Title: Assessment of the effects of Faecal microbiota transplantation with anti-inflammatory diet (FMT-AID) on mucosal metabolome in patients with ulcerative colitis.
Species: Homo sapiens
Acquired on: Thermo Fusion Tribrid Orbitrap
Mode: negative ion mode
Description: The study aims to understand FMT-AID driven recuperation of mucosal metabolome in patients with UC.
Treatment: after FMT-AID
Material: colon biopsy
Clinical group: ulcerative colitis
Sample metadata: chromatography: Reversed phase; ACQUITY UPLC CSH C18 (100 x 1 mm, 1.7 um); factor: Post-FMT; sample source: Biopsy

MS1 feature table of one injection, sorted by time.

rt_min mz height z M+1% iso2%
3.24 75.010 7.4e3 - - -
3.24 152.786 7.1e3 - - -
3.24 173.009 7.0e3 - - -
3.27 173.539 7.8e4 - - -
3.27 91.013 3.4e4 - - -
3.27 166.015 2.2e4 - - -
3.27 205.035 1.8e4 - - -
3.27 739.062 1.3e4 - - -
3.27 638.102 1.0e4 - - -
3.27 231.099 1.0e4 - - -
3.27 183.066 7.1e3 - - -
3.30 218.067 1.6e4 - - -
3.30 160.893 1.4e4 - - -
3.30 136.033 7.1e3 - - -
3.30 155.071 6.5e3 - - -
3.30 98.964 6.2e3 - - -
3.33 404.179 5.2e4 1 19 -
3.33 100.004 9.6e3 - - -
3.33 211.061 7.5e3 - - -
3.33 208.018 7.0e3 - - -
3.36 91.013 4.0e4 - - -
3.36 264.137 1.1e4 - - -
3.36 451.121 8.7e3 - - -
3.39 303.055 2.9e4 - - -
3.39 345.080 2.4e4 - - -
3.39 221.082 7.9e3 - - -
3.42 267.024 4.3e4 - - -
3.42 90.994 4.3e4 - - -
3.42 267.123 3.0e4 - - -
3.42 318.061 2.7e4 - - -
3.42 412.043 1.9e4 - - -
3.42 283.082 1.8e4 - - -
3.42 387.032 1.4e4 - - -
3.42 116.914 7.8e3 - - -
3.42 357.043 7.7e3 - - -
3.42 368.999 7.4e3 - - -
3.42 146.046 5.8e3 - - -
3.45 350.072 1.0e5 1 14 -
3.45 328.090 1.0e5 1 14 -
3.45 557.136 9.8e4 1 25 -
3.45 365.041 8.9e4 1 11 -
3.45 326.057 8.9e4 1 12 -
3.45 365.051 5.8e4 - - -
3.45 385.010 5.5e4 - - -
3.45 313.079 3.9e4 - - -
3.45 325.032 3.4e4 - - -
3.45 366.999 3.3e4 - - -
3.45 572.147 3.3e4 - - -
3.45 461.979 3.0e4 - - -
3.45 479.983 3.0e4 - - -
3.45 219.078 2.9e4 - - -
3.45 387.023 2.8e4 - - -
3.45 596.171 2.7e4 - - -
3.45 357.105 2.6e4 - - -
3.45 343.090 2.2e4 - - -
3.45 625.124 2.1e4 - - -
3.45 619.107 2.1e4 - - -
3.45 415.004 1.9e4 - - -
3.45 380.052 1.9e4 - - -
3.45 427.007 1.8e4 - - -
3.45 571.131 1.8e4 - - -
3.45 588.066 1.6e4 - - -
3.45 66.768 1.5e4 - - -
3.45 400.020 1.3e4 - - -
3.45 533.006 1.3e4 - - -
3.45 265.915 1.2e4 - - -
3.45 327.029 1.2e4 - - -
3.45 586.142 1.1e4 - - -
3.45 610.125 1.0e4 - - -
3.45 66.769 9.0e3 - - -
3.45 309.109 7.3e3 - - -
3.45 304.536 6.7e3 - - -
3.47 403.049 9.8e4 - - -
3.47 267.067 4.3e4 - - -
3.47 465.019 3.6e4 - - -
3.47 267.063 2.5e4 - - -
3.47 618.191 1.3e4 - - -
3.47 372.974 1.0e4 - - -
3.47 410.001 1.0e4 - - -
3.47 541.954 1.0e4 - - -
3.47 501.966 9.2e3 - - -
3.47 401.967 9.2e3 - - -
3.47 529.966 8.1e3 - - -
3.50 383.114 4.0e4 - - -
3.50 112.988 7.8e3 - - -
3.50 201.113 7.6e3 - - -
3.50 204.957 7.2e3 - - -
3.53 116.930 1.5e4 - - -
3.53 304.152 1.2e4 - - -
3.53 201.088 1.1e4 - - -
3.53 155.010 8.6e3 - - -
3.53 91.235 8.3e3 - - -
3.53 90.773 8.3e3 - - -
3.53 286.908 7.4e3 - - -
3.56 305.018 6.2e4 - - -
3.56 144.066 5.4e4 - - -
3.56 338.989 4.9e4 - - -
3.56 304.034 3.9e4 - - -
3.56 609.076 2.1e4 - - -
3.56 377.041 1.6e4 - - -
3.56 418.030 1.5e4 - - -
3.56 555.108 1.4e4 - - -
3.56 163.941 1.2e4 - - -
3.56 288.120 1.1e4 - - -
3.56 410.047 1.1e4 - - -
3.56 292.140 1.1e4 - - -
3.56 449.026 9.2e3 - - -
3.56 732.044 8.6e3 - - -
3.56 161.894 6.4e3 - - -
3.59 273.073 3.7e4 - - -
3.59 404.015 2.1e4 - - -
3.59 290.063 1.4e4 - - -
3.59 227.067 1.2e4 - - -
3.59 89.015 1.2e4 - - -
3.59 263.044 1.2e4 - - -
3.59 671.074 1.2e4 - - -
3.59 248.919 8.1e3 - - -
3.59 160.044 5.8e3 - - -
3.62 146.923 2.5e4 - - -
3.62 547.120 2.2e4 - - -
3.62 318.167 1.8e4 - - -
3.62 343.048 1.7e4 - - -
3.62 89.026 1.6e4 - - -
3.62 410.032 1.6e4 - - -
3.62 418.980 1.5e4 - - -
3.62 419.988 1.2e4 - - -
3.62 153.019 9.4e3 - - -
3.62 283.913 7.1e3 - - -
3.65 91.001 1.8e4 - - -
3.65 425.997 1.1e4 - - -
3.65 440.961 9.8e3 - - -
3.65 232.945 9.3e3 - - -
3.65 328.904 8.7e3 - - -
3.65 211.001 7.5e3 - - -
3.65 237.908 7.4e3 - - -
3.65 232.935 6.5e3 - - -
3.65 446.906 6.5e3 - - -
3.65 305.932 6.0e3 - - -
3.65 414.043 6.0e3 - - -
3.68 146.966 7.3e4 - - -
3.68 145.050 6.2e4 - - -
3.68 157.012 4.3e4 - - -
3.68 304.914 3.2e4 - - -
3.68 260.916 1.4e4 - - -
3.68 102.933 9.3e3 - - -
3.68 186.904 8.3e3 - - -
3.68 440.889 7.6e3 - - -
3.68 98.964 7.4e3 - - -
3.68 403.878 6.0e3 - - -
3.68 112.051 5.8e3 - - -
3.71 99.009 7.9e4 - - -
3.71 237.088 4.2e4 - - -
3.71 259.044 3.7e4 - - -
3.71 236.930 2.2e4 - - -
3.71 316.948 1.9e4 - - -
3.71 378.919 1.7e4 - - -
3.71 372.902 1.7e4 - - -
3.71 104.021 1.0e4 - - -
3.71 312.105 9.7e3 - - -
3.71 119.947 9.4e3 - - -
3.71 289.973 9.3e3 - - -
3.71 232.915 9.2e3 - - -
3.71 366.015 8.4e3 - - -
3.71 363.035 8.2e3 - - -
3.71 155.035 7.5e3 - - -
3.71 243.947 7.1e3 - - -
3.71 135.902 7.1e3 - - -
3.71 309.870 6.9e3 - - -
3.71 201.124 6.7e3 - - -
3.71 437.849 6.4e3 - - -
3.71 176.952 5.2e3 - - -
3.71 174.961 4.8e3 - - -
3.74 237.092 5.9e4 - - -
3.74 411.012 4.0e4 - - -
3.74 313.092 3.4e4 - - -
3.74 260.024 2.8e4 - - -
3.74 391.016 2.1e4 - - -
3.74 379.057 2.0e4 - - -
3.74 378.098 1.8e4 - - -
3.74 479.000 1.3e4 - - -
3.74 200.093 1.2e4 - - -
3.74 458.153 1.1e4 - - -
3.74 151.023 9.7e3 - - -
3.74 168.030 7.3e3 - - -
3.77 266.090 7.3e4 - - -
3.77 325.073 4.9e4 - - -
3.77 356.121 4.5e4 - - -
3.77 451.121 3.1e4 - - -
3.77 342.106 2.2e4 - - -
3.77 380.083 1.5e4 - - -
3.77 160.061 1.2e4 - - -
3.77 364.067 1.2e4 - - -
3.77 460.995 1.1e4 - - -
3.77 384.033 1.1e4 - - -
3.77 354.106 1.0e4 - - -
3.77 384.025 1.0e4 - - -
3.77 322.887 8.0e3 - - -
3.77 100.004 7.9e3 - - -
3.77 139.004 7.4e3 - - -
3.77 143.935 7.3e3 - - -
3.80 534.171 5.3e4 1 25 -
3.80 259.130 9.7e3 - - -
3.80 159.103 6.1e3 - - -
3.83 317.099 3.4e4 - - -
3.83 196.986 2.3e4 - - -
3.83 187.109 1.3e4 - - -
3.83 238.997 1.2e4 - - -
3.86 403.048 1.1e5 1 13 -
3.86 652.172 7.9e4 1 24 -
3.86 465.019 3.5e4 - - -
3.86 453.076 2.4e4 - - -
3.86 471.036 2.1e4 - - -
3.86 192.034 1.3e4 - - -
3.86 501.966 1.1e4 - - -
3.86 272.967 9.8e3 - - -
3.86 401.967 8.6e3 - - -
3.86 697.208 8.5e3 - - -
3.86 169.051 7.7e3 - - -
3.89 267.120 4.5e4 - - -
3.89 325.032 4.0e4 - - -
3.89 461.979 3.0e4 - - -
3.89 387.023 2.6e4 - - -
3.89 479.984 2.5e4 - - -
3.89 147.066 2.5e4 - - -
3.89 630.132 1.5e4 - - -
3.89 618.191 1.3e4 - - -
3.89 327.030 1.2e4 - - -
3.89 85.029 1.0e4 - - -
3.89 177.077 8.7e3 - - -
3.89 529.966 7.5e3 - - -
3.92 803.236 9.5e4 - - -
3.92 365.041 9.3e4 1 13 -
3.92 135.031 8.2e4 - - -
3.92 385.009 8.0e4 - - -
3.92 365.051 7.9e4 - - -
3.92 366.999 5.9e4 - - -
3.92 625.124 4.5e4 1 28 -
3.92 619.107 4.2e4 - - -
3.92 588.066 3.9e4 - - -
3.92 357.105 3.7e4 - - -
3.92 825.218 3.2e4 - - -
3.92 406.991 1.8e4 - - -
3.92 598.150 1.8e4 - - -
3.92 66.769 1.5e4 - - -
3.92 640.135 1.5e4 - - -
3.92 687.095 1.4e4 - - -
3.92 336.058 1.3e4 - - -
3.92 267.554 1.2e4 - - -
3.92 573.128 1.2e4 - - -
3.92 614.137 1.2e4 - - -
3.92 591.110 1.1e4 - - -
3.92 268.236 1.1e4 - - -
3.92 282.031 1.0e4 - - -
3.92 351.035 9.2e3 - - -
3.92 293.070 8.5e3 - - -
3.92 331.066 8.5e3 - - -
3.92 383.043 8.1e3 - - -
3.92 458.099 7.7e3 - - -
3.95 267.123 8.4e4 - - -
3.95 572.147 7.6e4 1 26 -
3.95 313.079 5.7e4 - - -
3.95 818.247 5.3e4 - - -
3.95 173.539 5.3e4 - - -
3.95 627.086 5.1e4 1 16 -
3.95 318.061 4.9e4 - - -
3.95 283.082 4.0e4 - - -
3.95 313.040 3.9e4 - - -
3.95 571.131 3.9e4 - - -
3.95 611.182 3.4e4 - - -
3.95 267.022 3.3e4 - - -
3.95 586.142 3.3e4 - - -
3.95 343.090 3.1e4 - - -
3.95 380.052 2.8e4 - - -
3.95 66.768 2.6e4 - - -
3.95 415.004 2.2e4 - - -
3.95 400.020 2.0e4 - - -
3.95 302.136 2.0e4 - - -
3.95 565.176 1.9e4 - - -
3.95 267.089 1.7e4 - - -
3.95 380.061 1.6e4 - - -
3.95 267.113 1.5e4 - - -
3.95 634.118 1.4e4 - - -
3.95 150.042 1.3e4 - - -
3.95 357.043 1.2e4 - - -
3.95 410.001 1.2e4 - - -
3.95 381.066 9.7e3 - - -
3.95 372.116 8.5e3 - - -
3.95 173.009 7.2e3 - - -
3.98 267.083 8.2e4 - - -
3.98 87.045 4.6e4 - - -
3.98 345.080 4.2e4 - - -
3.98 412.043 3.3e4 - - -
3.98 267.120 3.2e4 - - -
3.98 427.007 2.8e4 - - -
3.98 414.127 2.8e4 - - -
3.98 421.098 2.7e4 - - -
3.98 547.120 2.5e4 - - -
3.98 369.590 1.9e4 - - -
3.98 428.088 1.6e4 - - -
3.98 317.045 9.3e3 - - -
3.98 476.990 5.7e3 - - -
4.01 235.082 5.8e4 - - -
4.01 199.022 4.6e4 - - -
4.01 352.051 2.1e4 - - -
4.01 214.987 2.1e4 - - -
4.01 275.957 1.7e4 - - -
4.01 221.004 1.2e4 - - -
4.01 282.975 7.4e3 - - -
4.04 418.060 2.0e4 - - -
4.04 740.188 1.9e4 - - -
4.04 202.072 1.6e4 - - -
4.04 105.019 1.5e4 - - -
4.04 163.061 1.1e4 - - -
4.04 456.555 1.1e4 - - -
4.07 160.007 3.8e4 - - -
4.07 251.104 2.2e4 - - -
4.07 384.033 1.2e4 - - -
4.07 397.173 1.1e4 - - -
4.07 414.044 1.1e4 - - -
4.07 294.110 1.0e4 - - -
4.07 114.056 6.2e3 - - -
4.07 194.990 6.2e3 - - -
4.10 275.065 6.9e4 - - -
4.10 190.051 6.5e4 - - -
4.10 411.189 4.0e4 1 21 -
4.10 218.049 1.9e4 - - -
4.10 373.100 1.6e4 - - -
4.10 496.241 1.2e4 - - -
4.10 291.884 1.2e4 - - -
4.10 408.153 1.1e4 - - -
4.10 351.131 1.1e4 - - -
4.10 426.022 9.4e3 - - -
4.10 215.140 9.4e3 - - -
4.10 150.980 7.8e3 - - -
4.10 189.067 7.1e3 - - -
4.10 195.989 6.7e3 - - -
4.10 203.087 5.8e3 - - -
4.12 159.939 8.0e4 - - -
4.12 497.114 4.2e4 - - -
4.12 180.053 3.9e4 - - -
4.12 320.048 3.0e4 - - -
4.12 337.036 1.9e4 - - -
4.12 246.968 1.5e4 - - -
4.12 347.040 1.5e4 - - -
4.12 303.055 1.4e4 - - -
4.12 266.090 1.4e4 - - -
4.12 410.032 1.1e4 - - -
4.12 419.988 1.0e4 - - -
4.12 137.035 9.7e3 - - -
4.12 270.073 9.5e3 - - -
4.12 197.059 9.4e3 - - -
4.12 139.015 7.1e3 - - -
4.12 283.913 6.9e3 - - -
4.15 315.084 5.0e4 - - -
4.15 251.079 4.6e4 - - -
4.15 475.132 4.5e4 - - -
4.15 303.084 3.7e4 - - -
4.15 369.131 3.0e4 - - -
4.15 257.078 2.5e4 - - -
4.15 185.057 2.4e4 - - -
4.15 295.094 2.4e4 - - -
4.15 372.901 1.8e4 - - -
4.15 332.074 1.6e4 - - -
4.15 226.928 1.3e4 - - -
4.15 355.235 1.2e4 - - -
4.15 163.941 1.1e4 - - -
4.15 162.934 1.1e4 - - -
4.15 160.939 1.0e4 - - -
4.15 208.934 9.9e3 - - -
4.15 237.908 8.6e3 - - -
4.15 238.997 7.9e3 - - -
4.15 369.861 7.8e3 - - -
4.15 244.985 7.1e3 - - -
4.15 299.054 6.6e3 - - -
4.15 168.030 6.3e3 - - -
4.18 231.045 9.8e4 - - -
4.18 90.994 4.5e4 - - -
4.18 164.947 4.2e4 - - -
4.18 307.891 1.7e4 - - -
4.18 299.032 1.4e4 - - -
4.18 320.073 1.4e4 - - -
4.18 325.862 1.2e4 - - -
4.18 591.179 1.1e4 - - -
4.18 102.933 1.0e4 - - -
4.18 163.025 9.4e3 - - -
4.18 555.108 8.5e3 - - -
4.18 437.849 8.3e3 - - -
4.18 291.865 7.8e3 - - -
4.18 308.162 7.0e3 - - -
4.18 268.869 6.8e3 - - -
4.18 440.977 6.7e3 - - -
4.18 112.004 6.3e3 - - -
4.18 384.936 6.2e3 - - -
4.18 135.902 6.2e3 - - -
4.21 335.891 4.9e4 - - -
4.21 265.093 2.8e4 - - -
4.21 301.070 2.8e4 - - -
4.21 257.914 2.7e4 - - -
4.21 353.896 2.6e4 - - -
4.21 226.918 2.4e4 - - -
